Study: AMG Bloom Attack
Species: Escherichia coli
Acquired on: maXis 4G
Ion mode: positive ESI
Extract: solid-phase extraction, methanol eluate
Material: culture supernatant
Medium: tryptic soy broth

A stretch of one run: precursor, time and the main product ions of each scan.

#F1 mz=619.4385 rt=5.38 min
mz = 126.9626, 139.0731, 205.9840, 229.9306, 245.1192, 245.9388, 246.9151, 247.9359, 267.9389, 290.9249, 351.9622, 353.9549, 415.9702, 506.0209, 540.0149, 558.0186, 600.1387, 619.4402
height = 2, 1, 1, 2, 2, 3, 2, 2, 2, 3, 2, 2, 2, 2, 2, 2, 1, 100

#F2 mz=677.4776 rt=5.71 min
mz = 145.0603, 146.0966, 216.0540, 241.0372, 242.0916, 261.1292, 306.1793, 327.9047, 415.1634, 450.9823, 483.9649, 499.1973, 530.7100, 634.9402, 646.2332, 669.1255, 675.5726, 677.4819
height = 2, 2, 2, 2, 2, 2, 1, 1, 2, 2, 2, 2, 1, 2, 1, 2, 1, 100

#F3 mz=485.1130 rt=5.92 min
mz = 150.0533, 188.1479, 209.0282, 209.0491, 209.0808, 225.0470, 225.0642, 226.0432, 227.0409, 272.9922, 276.9296, 283.0506, 299.0649, 300.0645, 301.0527, 357.0815, 440.1880, 485.1126
height = 2, 3, 2, 2, 2, 2, 4, 3, 4, 2, 2, 2, 2, 3, 2, 3, 2, 100

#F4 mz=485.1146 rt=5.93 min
mz = 101.0568, 157.0070, 157.0508, 158.9260, 224.0646, 225.0478, 226.0479, 227.0502, 289.0623, 297.0790, 300.0592, 301.0583, 303.0632, 321.1382, 442.9949, 468.1704, 469.8053, 485.1144
height = 2, 2, 2, 2, 2, 2, 3, 1, 1, 3, 2, 2, 2, 1, 1, 1, 1, 100

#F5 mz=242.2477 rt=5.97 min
mz = 85.1091, 86.0953, 98.0579, 98.9727, 110.0671, 137.0579, 141.0730, 178.9598, 179.0835, 185.9777, 198.1693, 199.1465, 200.2059, 225.1186, 227.0133, 242.2484
height = 8, 7, 8, 3, 7, 6, 7, 6, 7, 7, 7, 9, 6, 6, 5, 100

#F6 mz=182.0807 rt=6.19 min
mz = 82.9394, 86.0898, 96.0444, 122.0577, 130.9729, 138.0653, 138.1237, 140.0516, 140.0695, 147.0838, 153.1414, 154.1357, 155.1180, 164.0652, 165.0664, 169.0695, 182.0832
height = 10, 6, 10, 9, 9, 6, 9, 8, 12, 9, 9, 6, 9, 24, 8, 10, 100

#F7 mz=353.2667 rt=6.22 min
mz = 81.0706, 84.0438, 85.0451, 117.0812, 121.0660, 125.1290, 165.1041, 223.1058, 284.0793, 285.2489, 313.0374, 313.2938, 314.3044, 331.3098, 338.3446, 346.6562, 351.2629, 353.2676
height = 9, 10, 17, 11, 11, 11, 10, 14, 11, 12, 9, 10, 27, 13, 16, 12, 11, 100

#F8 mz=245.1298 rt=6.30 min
mz = 102.0517, 111.0541, 114.0784, 120.0820, 121.0802, 124.0926, 137.0693, 142.8991, 154.0738, 179.9623, 181.0926, 211.1476, 212.1434, 213.1460, 221.1472, 226.1768, 227.1729, 245.1289
height = 8, 9, 10, 56, 9, 13, 9, 8, 11, 9, 14, 9, 17, 9, 12, 16, 11, 100

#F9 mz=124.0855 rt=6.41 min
mz = 84.0438, 84.9448, 84.9599, 106.0724, 112.0393, 116.9688, 124.0858
height = 7, 8, 10, 13, 6, 6, 100

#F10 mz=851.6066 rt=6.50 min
mz = 115.1125, 162.9092, 201.0313, 211.1468, 225.1127, 267.1196, 301.0891, 397.0842, 416.8779, 423.1186, 425.2475, 433.0565, 434.7066, 808.0036, 808.0524, 847.6547, 848.6448, 851.6068
height = 1, 1, 1, 1, 1, 1, 1, 1, 1, 1, 1, 1, 1, 2, 1, 2, 2, 100

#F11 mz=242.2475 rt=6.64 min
mz = 74.9303, 83.0836, 84.0800, 85.1008, 95.1114, 98.0588, 115.0345, 120.0800, 133.9695, 141.0855, 153.0621, 157.0251, 197.1576, 210.8815, 217.1330, 218.8683, 226.1851, 242.2486
height = 5, 5, 4, 10, 7, 4, 4, 5, 3, 5, 3, 4, 4, 4, 7, 4, 4, 100

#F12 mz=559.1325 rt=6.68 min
mz = 117.9980, 122.0930, 223.0647, 225.0355, 225.0597, 226.0433, 283.0290, 300.0674, 356.0706, 357.0604, 371.0998, 372.1076, 373.1023, 374.1026, 418.7220, 423.9263, 481.2705, 559.1292
height = 2, 3, 2, 2, 2, 3, 2, 3, 2, 5, 3, 2, 4, 2, 2, 2, 2, 100
